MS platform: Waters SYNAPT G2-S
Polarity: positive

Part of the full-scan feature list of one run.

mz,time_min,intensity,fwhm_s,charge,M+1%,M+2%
614.485,9.33,4.9e2,9,-,-,-
577.431,9.34,3.4e3,7,1,39,-
599.414,9.34,3.3e3,5,-,-,-
659.413,9.34,3.0e3,5,1,36,-
644.457,9.34,2.4e3,93,-,-,-
643.439,9.34,2.3e3,5,-,-,-
703.437,9.34,1.8e3,9,1,41,21
473.303,9.34,1.4e3,3,-,-,-
457.330,9.34,1.0e3,4,-,-,-
687.463,9.34,1.0e3,6,-,-,-
841.576,9.36,4.3e2,18,-,-,-
820.649,9.38,2.2e3,21,1,57,14
565.314,9.38,6.6e2,5,-,-,-
797.552,9.38,4.4e2,9,1,58,-
665.386,9.38,4.0e2,123,-,-,-
566.393,9.39,6.1e2,21,-,-,-
691.490,9.39,5.5e2,10,-,-,-
469.353,9.39,5.4e2,9,-,-,-
904.690,9.41,1.2e3,5,1,52,22
645.459,9.41,7.8e2,12,-,-,-
550.424,9.41,6.5e2,8,-,-,-
758.564,9.41,6.3e2,5,-,-,-
355.284,9.44,2.8e3,5,-,-,-
549.412,9.44,1.8e3,43,-,-,-
814.574,9.44,1.6e3,4,1,38,-
327.252,9.44,1.6e3,7,-,-,-
776.624,9.44,1.5e3,11,-,-,-
516.425,9.44,1.4e3,7,-,-,-
425.409,9.44,1.4e3,7,1,24,-
544.456,9.44,1.4e3,7,-,-,-
822.752,9.44,1.3e3,5,-,-,-
796.737,9.44,1.1e3,6,-,-,-
395.206,9.44,9.5e2,9,-,-,-
820.734,9.44,9.4e2,7,-,-,-
831.683,9.44,8.5e2,8,-,-,-
313.274,9.44,8.2e2,11,-,-,-
677.510,9.44,7.9e2,22,-,-,-
848.768,9.44,7.9e2,8,-,-,-
768.708,9.44,7.8e2,7,-,-,-
387.136,9.44,7.3e2,10,-,-,-
808.736,9.44,6.5e2,13,-,-,-
787.679,9.44,6.2e2,13,-,-,-
583.405,9.44,6.0e2,42,-,-,-
733.516,9.44,5.8e2,6,-,-,-
706.502,9.44,5.7e2,15,-,-,-
810.752,9.44,5.7e2,9,-,-,-
813.691,9.44,5.3e2,47,-,-,-
799.675,9.44,5.2e2,9,-,-,-
371.162,9.44,5.2e2,10,-,-,-
804.655,9.44,5.1e2,9,-,-,-
479.334,9.44,4.9e2,8,-,-,-
594.369,9.44,4.9e2,35,-,-,-
663.450,9.44,4.7e2,16,-,-,-
403.110,9.44,4.5e2,9,-,-,-
827.714,9.44,4.0e2,17,-,-,-
523.472,9.44,3.9e2,14,-,-,-
368.425,9.46,6.7e3,6,1,27,-
133.064,9.46,5.9e2,9,-,-,-
665.496,9.46,5.8e2,6,-,-,-
445.267,9.46,5.7e2,12,-,-,-
855.680,9.46,5.1e2,30,-,-,-
801.697,9.46,4.9e2,13,-,-,-
507.319,9.46,4.9e2,12,-,-,-
905.679,9.46,4.4e2,9,1,87,-
733.549,9.46,4.3e2,9,-,-,-
584.479,9.46,4.2e2,15,-,-,-
777.615,9.46,4.0e2,9,-,-,-
279.093,9.47,2.0e3,238,-,-,-
747.549,9.47,5.1e2,20,-,-,-
240.233,9.47,4.5e2,60,-,-,-
818.609,9.49,1.9e3,7,1,41,-
283.264,9.49,1.6e3,4,-,-,-
465.317,9.49,1.0e3,5,-,-,-
829.670,9.49,7.5e2,11,-,-,-
839.286,9.49,7.4e2,12,-,-,-
377.324,9.49,6.9e2,9,-,-,-
482.408,9.49,6.5e2,14,-,-,-
483.367,9.49,6.4e2,10,-,-,-
843.691,9.49,6.0e2,11,-,-,-
775.611,9.49,5.1e2,5,-,-,-
891.668,9.49,4.4e2,15,-,-,-
558.401,9.49,4.0e2,7,-,-,-
774.593,9.51,1.5e3,4,1,45,-
481.292,9.51,7.5e2,13,-,-,-
730.559,9.51,6.9e2,11,-,-,-
777.628,9.51,6.5e2,25,-,-,-
768.547,9.51,6.3e2,5,-,-,-
579.334,9.51,5.9e2,12,-,-,-
730.568,9.53,2.1e3,4,1,51,-
614.486,9.53,6.4e2,8,-,-,-
680.495,9.53,5.6e2,6,-,-,-
686.539,9.54,2.4e3,4,-,-,-
284.295,9.54,1.5e3,6,-,-,-
539.377,9.54,7.3e2,28,-,-,-
724.521,9.54,6.6e2,9,-,-,-
326.378,9.54,6.0e2,21,-,-,-
614.480,9.54,5.4e2,9,-,-,-
642.515,9.56,3.2e3,4,1,36,-
750.607,9.56,7.6e2,17,1,43,-
726.523,9.56,4.1e2,4,1,71,-
598.488,9.58,3.5e3,4,-,-,-
554.462,9.58,3.0e3,4,1,35,-
962.733,9.58,9.8e2,5,1,59,-
482.371,9.58,6.5e2,6,-,-,-
776.633,9.58,6.1e2,8,-,-,-
510.436,9.59,3.6e3,5,-,-,-
385.235,9.59,1.1e3,8,-,-,-
733.522,9.59,8.1e2,10,-,-,-
401.210,9.59,7.0e2,12,-,-,-
486.503,9.59,5.7e2,4,-,-,-
405.357,9.61,3.3e3,4,-,-,-
449.383,9.61,2.0e3,5,-,-,-
689.489,9.61,1.8e3,4,-,-,-
439.426,9.61,1.0e3,5,-,-,-
339.288,9.61,9.1e2,11,-,-,-
554.465,9.61,7.8e2,9,-,-,-
797.552,9.61,6.2e2,10,1,54,-
481.873,9.61,5.1e2,4,-,-,-
734.539,9.61,4.2e2,33,-,-,-
645.464,9.63,2.9e3,5,2,47,-
843.686,9.63,7.6e2,11,1,71,-
301.076,9.63,5.1e2,30,-,-,-
737.557,9.63,4.9e2,17,-,-,-
536.611,9.65,4.3e2,13,-,-,-
601.433,9.68,1.6e3,7,1,49,-
535.399,9.71,3.6e3,4,-,-,-
557.413,9.71,2.0e3,5,-,-,-
441.296,9.71,1.6e3,6,-,-,-
493.350,9.71,1.1e3,12,-,-,-
423.323,9.71,1.1e3,7,-,-,-
732.594,9.71,7.7e2,16,-,-,-
826.623,9.71,6.5e2,34,-,-,-
919.701,9.71,6.4e2,11,-,-,-
551.503,9.71,5.8e2,17,-,-,-
399.325,9.71,5.5e2,7,-,-,-
347.316,9.71,5.5e2,8,-,-,-
818.671,9.71,5.1e2,26,-,-,-
815.705,9.71,5.0e2,10,-,-,-
522.380,9.71,4.6e2,7,-,-,-
745.536,9.71,4.6e2,11,-,-,-
593.419,9.71,4.2e2,45,-,-,-
469.328,9.71,4.1e2,36,-,-,-
843.672,9.73,4.8e2,17,-,-,-
831.672,9.73,4.8e2,37,-,-,-
794.602,9.73,4.7e2,38,-,-,-
714.587,9.73,4.4e2,27,-,-,-
790.648,9.73,4.3e2,7,-,-,-
483.363,9.74,9.1e2,3,-,-,-
793.603,9.74,5.0e2,7,-,-,-
772.576,9.76,7.7e2,8,-,-,-
391.342,9.76,6.6e2,9,-,-,-
640.495,9.76,5.2e2,9,-,-,-
816.598,9.76,5.0e2,7,-,-,-
215.126,9.76,4.8e2,91,-,-,-
717.557,9.76,4.5e2,11,-,-,-
598.628,9.78,4.7e3,10,1,53,13
877.662,9.78,1.3e3,5,-,-,-
519.406,9.78,1.2e3,6,2,75,-
510.891,9.78,1.1e3,5,2,65,-
672.525,9.78,6.1e2,9,-,-,-
1020.769,9.78,4.8e2,5,-,-,-
753.526,9.78,4.3e2,16,-,-,-
818.601,9.78,4.1e2,15,-,-,-
832.634,9.79,3.5e3,5,1,53,-
540.447,9.79,1.2e3,8,1,29,-
496.420,9.79,8.0e2,8,-,-,-
728.550,9.79,7.5e2,13,1,61,-
684.521,9.79,5.8e2,10,-,-,-
577.444,9.79,4.1e2,21,-,-,-
795.611,9.79,4.1e2,31,-,-,-
760.589,9.79,4.0e2,8,-,-,-
788.608,9.81,4.2e3,4,1,58,-
628.499,9.81,1.1e3,5,-,-,-
684.526,9.81,8.9e2,7,1,60,-
817.657,9.81,5.0e2,9,-,-,-
857.697,9.81,4.4e2,6,-,-,-
435.368,9.81,4.1e2,9,-,-,-
744.581,9.83,4.4e3,4,-,-,-
584.472,9.83,9.9e2,10,-,-,-
746.588,9.83,6.3e2,7,-,-,-
919.715,9.83,4.1e2,11,-,-,-
701.561,9.85,2.0e3,4,-,-,-
593.342,9.85,8.3e2,6,-,-,-
723.537,9.85,4.8e2,8,-,-,-
640.503,9.85,4.6e2,5,-,-,-
693.527,9.85,4.3e2,14,-,-,-
737.548,9.85,4.2e2,10,-,-,-
656.531,9.86,6.8e3,6,-,-,-
700.560,9.86,2.7e3,8,-,-,-
658.509,9.86,5.2e2,5,-,-,-
811.588,9.86,5.1e2,27,-,-,-
705.513,9.86,4.4e2,10,-,-,-
711.537,9.86,4.4e2,18,-,-,-
402.239,9.86,4.0e2,21,-,-,-
612.504,9.88,6.4e3,4,-,-,-
406.328,9.88,7.9e2,4,-,-,-
551.337,9.88,5.7e2,9,-,-,-
677.510,9.88,4.6e2,28,-,-,-
568.478,9.90,6.4e3,3,-,-,-
621.359,9.90,5.3e2,8,-,-,-
507.366,9.90,4.0e2,10,-,-,-
439.195,9.90,4.0e2,49,-,-,-
480.426,9.93,2.8e3,7,-,-,-
353.303,9.93,8.1e2,4,-,-,-
522.597,9.93,7.6e2,53,-,-,-
523.338,9.93,4.8e2,10,-,-,-
124.087,9.95,9.3e2,57,-,-,-
149.024,9.98,2.4e3,5,-,-,-
495.308,9.98,8.5e2,7,-,-,-
822.748,9.98,8.1e2,10,-,-,-
796.737,9.98,7.9e2,12,1,43,-
391.285,9.98,6.6e2,5,-,-,-
489.284,9.98,5.9e2,24,-,-,-
785.573,9.98,5.7e2,13,-,-,-
351.099,9.98,4.3e2,23,-,-,-
768.707,9.98,4.3e2,11,-,-,-
1008.790,9.98,4.3e2,23,-,-,-
548.425,9.99,2.2e3,6,2,44,-
539.914,9.99,1.0e3,7,2,69,-
661.500,9.99,4.2e2,20,-,-,-
645.460,10.01,7.6e2,17,-,-,-
789.634,10.01,7.1e2,8,1,61,30
815.660,10.01,4.3e2,8,-,-,-
817.658,10.03,9.5e2,10,1,46,27
843.679,10.03,9.2e2,7,-,-,-
814.594,10.03,8.6e2,4,-,-,-
732.582,10.03,6.7e2,5,-,-,-
813.593,10.03,6.1e2,4,-,-,-
841.659,10.03,6.1e2,15,-,-,-
776.537,10.03,6.1e2,29,-,-,-
677.476,10.03,6.0e2,13,-,-,-
720.521,10.03,5.0e2,27,-,-,-
832.687,10.03,4.9e2,11,-,-,-
689.539,10.03,4.8e2,9,-,-,-
815.641,10.03,4.7e2,8,-,-,-
510.327,10.03,4.6e2,51,-,-,-
594.368,10.03,4.1e2,25,-,-,-
895.710,10.03,4.0e2,16,-,-,-
705.504,10.05,7.1e2,10,-,-,-
689.525,10.05,6.9e2,5,1,41,-
453.440,10.05,5.7e2,8,-,-,-
801.690,10.05,5.1e2,18,-,-,-
855.683,10.05,5.0e2,17,-,-,-
827.648,10.05,4.0e2,32,1,57,-
746.542,10.05,4.0e2,16,-,-,-
796.726,10.06,4.8e2,8,-,-,-
717.504,10.06,4.0e2,61,-,-,-
621.367,10.08,6.2e2,27,1,61,-
554.463,10.08,6.0e2,8,-,-,-
593.413,10.08,4.3e2,30,-,-,-
870.738,10.08,4.2e2,22,1,65,-
443.255,10.08,4.2e2,12,-,-,-
642.511,10.08,4.0e2,11,1,46,-
621.375,10.10,1.3e3,6,1,28,-
311.294,10.10,9.2e2,6,-,-,-
815.650,10.10,7.1e2,24,-,-,-
551.342,10.10,5.2e2,25,-,-,-
605.400,10.10,5.2e2,8,-,-,-
439.189,10.11,4.1e2,14,-,-,-
514.534,10.13,9.5e2,6,-,-,-
952.728,10.13,4.5e2,8,-,-,-
815.704,10.13,4.0e2,62,-,-,-
864.682,10.15,5.2e2,11,-,-,-
813.636,10.15,5.0e2,38,-,-,-
898.785,10.15,4.2e2,7,-,-,-
898.771,10.17,5.7e2,24,1,66,-
691.494,10.17,5.2e2,13,-,-,-
855.682,10.17,4.7e2,33,-,-,-
427.282,10.17,4.2e2,12,-,-,-
401.238,10.18,1.1e3,188,-,-,-
579.661,10.18,4.5e2,11,-,-,-
577.445,10.20,2.8e3,8,2,75,-
338.342,10.20,2.4e3,5,-,-,-
557.407,10.20,5.3e2,55,-,-,-
733.513,10.20,5.1e2,19,-,-,-
569.433,10.20,4.9e2,7,-,-,-
921.719,10.20,3.9e2,14,-,-,-
801.638,10.22,4.9e2,21,-,-,-
473.399,10.25,4.3e3,5,1,29,-
511.355,10.25,3.2e3,7,1,31,-
822.753,10.25,9.6e2,9,-,-,-
490.425,10.25,7.7e2,5,-,-,-
577.335,10.25,7.2e2,13,-,-,-
816.651,10.25,6.0e2,7,-,-,-
815.657,10.25,5.8e2,14,-,-,-
874.787,10.25,5.5e2,9,-,-,-
804.656,10.25,5.5e2,21,-,-,-
495.384,10.25,4.9e2,9,-,-,-
663.453,10.25,4.8e2,11,-,-,-
842.674,10.25,4.8e2,10,-,-,-
849.770,10.25,4.5e2,33,-,-,-
309.279,10.25,4.4e2,124,-,-,-
835.758,10.25,4.4e2,31,-,-,-
335.126,10.25,4.1e2,11,-,-,-
683.519,10.25,4.0e2,9,-,-,-
726.535,10.26,1.2e3,11,-,-,-
578.660,10.26,1.1e3,16,-,-,-
725.519,10.26,9.1e2,5,-,-,-
747.534,10.26,8.7e2,4,-,-,-
857.697,10.26,4.9e2,29,1,72,-
658.524,10.26,4.2e2,7,-,-,-
681.492,10.30,2.4e3,4,2,85,-
703.507,10.30,1.8e3,4,-,-,-
512.376,10.30,5.4e2,13,-,-,-
489.290,10.31,6.9e2,39,-,-,-
782.591,10.31,6.9e2,20,-,-,-
952.729,10.31,4.5e2,9,-,-,-
659.480,10.33,3.5e3,4,2,83,-
419.315,10.33,7.2e2,18,-,-,-
787.584,10.33,5.3e2,36,-,-,-
637.467,10.35,4.8e3,4,2,78,-
420.344,10.35,1.7e3,3,-,-,-
436.319,10.35,9.2e2,4,-,-,-
843.689,10.35,7.4e2,15,1,51,-
875.580,10.35,4.7e2,19,-,-,-
919.694,10.35,4.3e2,20,-,-,-
801.626,10.35,4.3e2,9,-,-,-
615.455,10.37,5.3e3,4,2,63,-
859.604,10.37,1.3e3,15,-,-,-
860.608,10.37,1.2e3,9,-,-,-
507.364,10.37,5.6e2,6,-,-,-
523.338,10.37,4.8e2,10,-,-,-
876.582,10.37,4.6e2,12,-,-,-
594.371,10.37,4.0e2,7,-,-,-
335.168,10.37,4.0e2,25,-,-,-
593.441,10.38,5.2e3,3,2,64,-
594.459,10.38,5.9e2,8,-,-,-
533.315,10.38,4.7e2,7,-,-,-
571.428,10.40,4.4e3,5,2,72,-
539.374,10.40,4.3e2,5,-,-,-
908.699,10.40,4.1e2,23,-,-,-
701.526,10.40,4.0e2,11,-,-,-
563.417,10.42,7.4e2,4,-,-,-
870.656,10.42,4.9e2,19,-,-,-
549.414,10.43,4.4e3,4,2,57,-
684.202,10.43,2.5e3,13,1,67,48
466.536,10.43,9.3e2,6,1,46,-
814.592,10.43,6.6e2,25,-,-,-
689.488,10.43,6.5e2,29,-,-,-
1046.757,10.43,6.0e2,8,-,-,-
649.408,10.43,4.0e2,5,-,-,-
527.401,10.45,3.0e3,4,2,68,-
606.467,10.45,2.8e3,9,2,65,-
533.308,10.45,7.6e2,14,-,-,-
505.389,10.47,2.7e3,4,-,-,-
792.589,10.47,1.1e3,23,-,-,-
506.317,10.47,7.8e2,29,-,-,-
687.197,10.47,5.4e2,11,1,50,-
921.732,10.47,4.3e2,30,-,-,-
556.440,10.47,4.2e2,42,-,-,-
700.572,10.47,4.1e2,21,-,-,-
948.717,10.49,1.4e3,5,-,-,-
1002.728,10.49,1.4e3,7,1,49,-
474.863,10.49,1.1e3,4,-,-,-
275.165,10.49,4.5e2,16,-,-,-
796.736,10.51,8.6e2,29,-,-,-
601.433,10.51,5.9e2,13,-,-,-
830.670,10.51,5.8e2,13,-,-,-
789.635,10.51,5.3e2,27,-,-,-
776.547,10.51,5.2e2,12,-,-,-
818.673,10.51,5.2e2,22,-,-,-
810.743,10.51,5.2e2,9,1,42,-
768.708,10.51,4.9e2,7,-,-,-
577.435,10.51,4.8e2,19,-,-,-
626.660,10.51,4.8e2,6,-,-,-
539.357,10.51,4.7e2,16,-,-,-
250.178,10.51,4.3e2,70,-,-,-
900.798,10.51,4.2e2,31,-,-,-
870.741,10.51,4.1e2,13,-,-,-
958.702,10.53,3.1e3,9,1,46,17
904.689,10.53,1.5e3,5,1,72,28
719.518,10.53,8.8e2,17,-,-,-
919.706,10.53,5.9e2,39,-,-,-
621.451,10.53,4.1e2,28,-,-,-
504.438,10.53,4.0e2,8,-,-,-
860.665,10.55,2.4e3,5,-,-,-
761.217,10.55,6.0e2,13,1,52,-
935.606,10.55,5.7e2,8,-,-,-
776.628,10.55,4.8e2,18,-,-,-
829.677,10.55,4.8e2,13,-,-,-
734.534,10.55,4.4e2,25,-,-,-
379.193,10.55,4.0e2,44,-,-,-
914.676,10.57,4.6e3,9,1,53,-
816.642,10.57,1.9e3,4,-,-,-
447.403,10.57,1.3e3,5,-,-,-
761.568,10.57,5.3e2,47,-,-,-
772.612,10.58,2.4e3,3,1,39,-
703.492,10.58,4.5e2,14,1,51,-
892.680,10.58,4.1e2,14,-,-,-
818.604,10.58,4.0e2,24,-,-,-
759.222,10.60,1.2e3,25,-,-,-
782.730,10.60,4.5e2,14,-,-,-
728.589,10.62,2.4e3,4,-,-,-
612.555,10.62,1.4e3,6,-,-,-
891.578,10.62,1.2e3,8,1,51,-
783.605,10.62,5.0e2,7,-,-,-
434.359,10.62,4.5e2,10,-,-,-
917.695,10.62,4.5e2,12,-,-,-
638.394,10.62,4.0e2,23,-,-,-
870.650,10.63,7.9e3,10,1,48,12
